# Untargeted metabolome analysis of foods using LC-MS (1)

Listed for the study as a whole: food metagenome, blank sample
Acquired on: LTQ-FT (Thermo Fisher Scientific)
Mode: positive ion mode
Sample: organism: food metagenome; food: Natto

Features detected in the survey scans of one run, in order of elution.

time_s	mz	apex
2386	479.285	5.4e5
2386	610.355	3.4e5
2386	417.234	3.3e5
2386	653.839	3.2e5
2386	847.069	2.5e5
2390	362.207	1.2e6
2390	810.388	1.1e6
2390	532.265	1.1e6
2390	701.364	7.4e5
2390	476.250	6.5e5
2390	342.239	5.3e5
2390	893.482	4.5e5
2390	964.823	4.1e5
2390	283.107	3.3e5
2390	791.865	1.5e5
2394	451.255	1.1e6
2394	509.264	5.8e5
2394	573.311	3.5e5
2394	537.293	3.1e5
2394	966.115	2.0e5
2398	595.383	9.8e5
2398	995.616	9.4e5
2398	968.468	5.6e5
2398	961.468	4.5e5
2398	722.372	4.1e5
2398	394.234	3.9e5
2398	928.516	3.8e5
2398	571.309	3.6e5
2398	516.300	2.6e5
2398	542.349	2.1e5
2398	245.186	1.7e5
2402	704.360	1.3e6
2402	529.230	1.3e6
2402	792.349	6.3e5
2406	907.416	6.0e5
2406	691.335	5.0e5
2406	1089.424	4.5e5
2406	611.787	3.7e5
2406	419.231	3.5e5
2410	965.420	1.1e6
2410	572.331	8.1e5
2410	550.287	6.2e5
2410	426.203	4.7e5
2410	612.799	4.6e5
2410	756.379	4.5e5
2410	958.393	3.9e5
2410	881.414	3.7e5
2410	445.262	3.3e5
2410	1095.462	2.8e5
2410	571.199	2.1e5
2410	1067.549	1.6e5
2414	489.274	9.6e5
2414	944.459	6.9e5
2414	696.322	6.3e5
2414	613.660	5.9e5
2414	626.312	5.0e5
2414	786.388	4.5e5
2414	415.292	2.6e5
2414	1067.510	2.3e5
2414	404.181	2.1e5
2418	603.351	9.8e5
2418	433.112	7.1e5
2418	302.206	6.2e5
2418	366.202	4.0e5
2418	727.397	3.1e5
2418	628.652	2.9e5
2418	806.433	2.0e5
2418	566.287	1.9e5
2418	802.889	1.9e5
2418	404.216	1.8e5
2422	962.445	6.2e5
2422	449.240	5.7e5
2422	534.298	4.0e5
2422	571.384	2.7e5
2422	941.461	2.2e5
2425	594.386	9.1e5
2425	707.366	6.9e5
2425	931.485	6.5e5
2425	688.370	6.2e5
2425	441.700	5.5e5
2425	739.832	3.5e5
2425	677.019	3.2e5
2425	1014.043	3.1e5
2425	959.667	3.0e5
2429	709.371	7.6e5
2429	683.340	4.5e5
2429	365.207	2.6e5
2429	481.133	2.5e5
2433	473.296	1.0e6
2433	521.300	7.1e5
2433	853.573	6.6e5
2433	900.494	6.4e5
2433	563.827	4.0e5
2433	750.202	3.9e5
2433	447.260	3.8e5
2433	612.647	3.6e5
2433	394.235	3.0e5
2433	561.302	1.7e5
2437	863.441	1.2e6
2437	374.229	9.5e5
2437	599.338	9.2e5
2437	930.483	7.8e5
2437	600.331	7.4e5
2437	1222.556	6.0e5
2437	968.436	4.5e5
2437	406.233	3.1e5
2437	857.367	3.0e5
2437	673.215	2.7e5
2437	839.159	2.6e5
2437	682.336	1.6e5
2441	701.868	8.8e5
2441	724.369	5.8e5
2441	614.353	4.7e5
2441	1001.381	4.7e5
2441	541.269	4.0e5
2441	562.950	3.8e5
2441	517.717	3.2e5
2441	398.264	2.8e5
2441	601.366	1.5e5
2445	810.350	9.6e5
2445	376.224	9.4e5
2445	663.301	9.1e5
2445	696.322	7.9e5
2445	562.288	7.8e5
2445	725.323	4.6e5
2445	964.821	4.3e5
2445	724.800	2.9e5
2445	431.251	2.4e5
2448	1352.607	8.4e5
2448	372.212	7.9e5
2448	335.196	6.0e5
2448	622.415	6.0e5
2448	885.462	4.5e5
2448	532.756	4.0e5
2448	1034.474	3.3e5
2448	498.273	2.7e5
2448	675.743	2.4e5
2453	380.218	1.2e6
2453	431.287	8.2e5
2453	676.804	4.4e5
2453	366.202	4.4e5
2453	613.352	3.5e5
2453	723.803	3.3e5
2453	748.639	3.1e5
2457	695.281	5.7e5
2457	642.382	5.5e5
2457	399.190	3.4e5
2457	731.036	2.4e5
2457	470.299	2.2e5
2461	472.313	7.2e5
2461	443.287	6.5e5
2461	484.727	3.7e5
2461	419.230	2.0e5
2461	1064.512	2.0e5
2461	1060.531	2.0e5
2464	727.440	7.4e5
2464	1299.689	6.4e5
2464	350.207	4.7e5
2464	693.342	3.6e5
2464	576.302	3.0e5
2464	360.213	2.6e5
2464	479.286	2.0e5
2468	734.292	1.3e6
2468	650.350	7.2e5
2468	760.367	5.7e5
2468	600.331	5.4e5
2468	787.467	3.8e5
2468	493.270	3.5e5
2468	890.452	2.8e5
2468	1204.537	2.1e5
2468	920.703	1.6e5
2472	654.346	1.1e6
2472	594.329	9.3e5
2472	687.501	8.7e5
2472	435.260	5.7e5
2472	661.428	3.9e5
2472	1148.571	3.9e5
2472	789.187	2.8e5
2472	475.245	1.5e5
2476	380.182	1.1e6
2476	1010.507	8.8e5
2476	668.438	4.9e5
2476	979.519	4.6e5
2476	756.524	2.7e5
2476	647.783	2.7e5
2476	561.192	2.4e5
2476	1124.105	2.3e5
2476	577.308	1.9e5
2480	336.191	1.1e6
2480	399.260	8.3e5
2480	459.281	5.6e5
2480	564.302	5.1e5
2480	526.323	4.9e5
2480	608.331	4.2e5
2480	723.319	3.6e5
2480	528.342	3.0e5
2480	542.358	2.8e5
2480	570.306	2.6e5
2484	458.241	8.7e5
2484	752.306	8.3e5
